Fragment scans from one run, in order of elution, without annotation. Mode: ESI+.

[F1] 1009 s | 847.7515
ion 547.472: 4, ion 548.473: 10, ion 549.482: 8, ion 550.488: 13,
ion 573.483: 6, ion 574.487: 16, ion 575.502: 12, ion 576.504: 25,
ion 601.509: 2, ion 602.520: 3, ion 661.607: 3, ion 662.614: 35,
ion 685.434: 1, ion 743.475: 2, ion 787.420: 2, ion 789.622: 2,
ion 830.715: 2, ion 847.751: 100

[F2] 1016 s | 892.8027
ion 59.063: 5, ion 323.095: 4, ion 575.376: 4, ion 591.365: 1,
ion 593.388: 1, ion 593.537: 2, ion 707.596: 2, ion 808.595: 1,
ion 815.617: 2, ion 827.652: 7, ion 827.677: 4, ion 845.663: 17,
ion 856.497: 1, ion 856.521: 1, ion 857.698: 21, ion 875.686: 1,
ion 875.716: 6, ion 892.812: 100

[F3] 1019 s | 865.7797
ion 59.064: 9, ion 578.517: 1, ion 680.545: 2, ion 743.855: 1,
ion 761.441: 3, ion 783.607: 3, ion 787.574: 5, ion 805.585: 34,
ion 865.791: 100

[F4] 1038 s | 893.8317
ion 59.063: 8, ion 323.099: 3, ion 324.104: 2, ion 575.386: 3,
ion 594.393: 3, ion 828.668: 18, ion 833.483: 1, ion 846.678: 13,
ion 858.713: 33, ion 876.691: 2, ion 876.722: 6, ion 893.822: 100

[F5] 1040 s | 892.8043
ion 59.064: 8, ion 323.100: 9, ion 339.097: 5, ion 575.376: 5,
ion 575.490: 4, ion 591.367: 5, ion 593.396: 10, ion 805.544: 7,
ion 815.630: 4, ion 827.655: 31, ion 832.465: 4, ion 832.807: 5,
ion 834.505: 4, ion 845.675: 23, ion 856.489: 7, ion 857.711: 47,
ion 875.725: 25, ion 892.809: 100

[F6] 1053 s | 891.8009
ion 59.063: 8, ion 591.508: 1, ion 592.534: 1, ion 804.558: 4,
ion 891.804: 100

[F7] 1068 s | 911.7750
ion 59.061: 6, ion 133.083: 5, ion 177.115: 3, ion 667.454: 2,
ion 811.666: 2, ion 851.504: 8, ion 851.562: 8, ion 911.769: 100

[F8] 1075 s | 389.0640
ion 116.969: 31, ion 134.979: 4, ion 195.037: 100, ion 371.055: 20,
ion 389.065: 7

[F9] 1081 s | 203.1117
ion 82.999: 66, ion 101.010: 100, ion 111.007: 6, ion 119.019: 21,
ion 128.955: 3, ion 143.020: 25, ion 143.055: 43, ion 161.032: 10,
ion 161.067: 23, ion 161.968: 6, ion 173.108: 4, ion 203.114: 23

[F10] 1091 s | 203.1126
ion 82.999: 62, ion 101.010: 100, ion 111.003: 5, ion 119.020: 18,
ion 143.020: 22, ion 143.056: 40, ion 161.029: 6, ion 161.067: 23,
ion 161.967: 5, ion 173.110: 5, ion 203.114: 12

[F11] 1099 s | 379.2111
ion 149.023: 6, ion 154.935: 6, ion 172.944: 13, ion 196.945: 4,
ion 214.955: 100, ion 216.953: 4, ion 217.016: 4, ion 232.964: 18,
ion 256.965: 24, ion 257.000: 7, ion 258.949: 26, ion 274.974: 10,
ion 275.012: 12, ion 276.962: 5, ion 298.951: 9, ion 318.963: 4,
ion 319.001: 7, ion 319.031: 5

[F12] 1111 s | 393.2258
ion 59.066: 7, ion 116.969: 7, ion 128.953: 6, ion 149.023: 100,
ion 150.027: 7, ion 195.037: 21, ion 216.953: 30, ion 244.933: 12,
ion 271.941: 7, ion 272.943: 20, ion 325.278: 10, ion 332.926: 17,
ion 332.968: 27, ion 333.009: 29, ion 374.942: 49, ion 374.982: 10,
ion 376.258: 81, ion 393.225: 16

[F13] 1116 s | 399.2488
ion 59.062: 9, ion 174.939: 18, ion 180.978: 9, ion 199.070: 8,
ion 214.954: 39, ion 216.947: 10, ion 256.963: 47, ion 258.949: 8,
ion 274.970: 11, ion 276.948: 15, ion 278.952: 11, ion 294.953: 9,
ion 299.159: 18, ion 318.977: 8, ion 338.919: 11, ion 338.967: 100,
ion 356.974: 19, ion 399.251: 56

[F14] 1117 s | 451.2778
ion 59.064: 21, ion 113.087: 11, ion 180.933: 18, ion 195.033: 15,
ion 284.946: 18, ion 286.904: 13, ion 286.928: 13, ion 303.088: 18,
ion 304.862: 23, ion 330.949: 48, ion 346.938: 44, ion 390.911: 49,
ion 390.946: 26, ion 390.971: 100, ion 391.047: 19, ion 408.980: 52,
ion 426.908: 16, ion 451.284: 94

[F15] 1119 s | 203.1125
ion 82.999: 72, ion 101.009: 100, ion 101.977: 4, ion 102.008: 5,
ion 102.971: 4, ion 111.007: 3, ion 119.020: 20, ion 125.021: 5,
ion 129.071: 4, ion 143.018: 26, ion 143.056: 54, ion 161.032: 12,
ion 161.066: 19, ion 161.970: 5, ion 173.112: 4, ion 185.041: 3,
ion 185.085: 4, ion 203.112: 16

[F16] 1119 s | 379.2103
ion 149.021: 6, ion 154.933: 6, ion 172.944: 9, ion 196.939: 5,
ion 214.954: 100, ion 232.964: 16, ion 256.964: 25, ion 256.999: 8,
ion 258.943: 12, ion 258.962: 21, ion 274.895: 4, ion 274.975: 9,
ion 275.012: 6, ion 276.975: 5, ion 318.943: 5, ion 318.968: 6,
ion 319.005: 5, ion 334.897: 4

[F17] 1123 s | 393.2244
ion 59.065: 7, ion 113.133: 6, ion 149.024: 100, ion 195.035: 19,
ion 216.949: 31, ion 271.941: 12, ion 272.941: 26, ion 286.980: 6,
ion 290.923: 10, ion 293.188: 6, ion 310.978: 12, ion 332.924: 22,
ion 332.960: 8, ion 332.968: 10, ion 333.004: 18, ion 374.942: 44,
ion 374.992: 10, ion 376.259: 71

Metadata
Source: Mus musculus
Material: Sciatic Nerve
Genotype: db/m control
Method: positive ion mode
Health: control
Title: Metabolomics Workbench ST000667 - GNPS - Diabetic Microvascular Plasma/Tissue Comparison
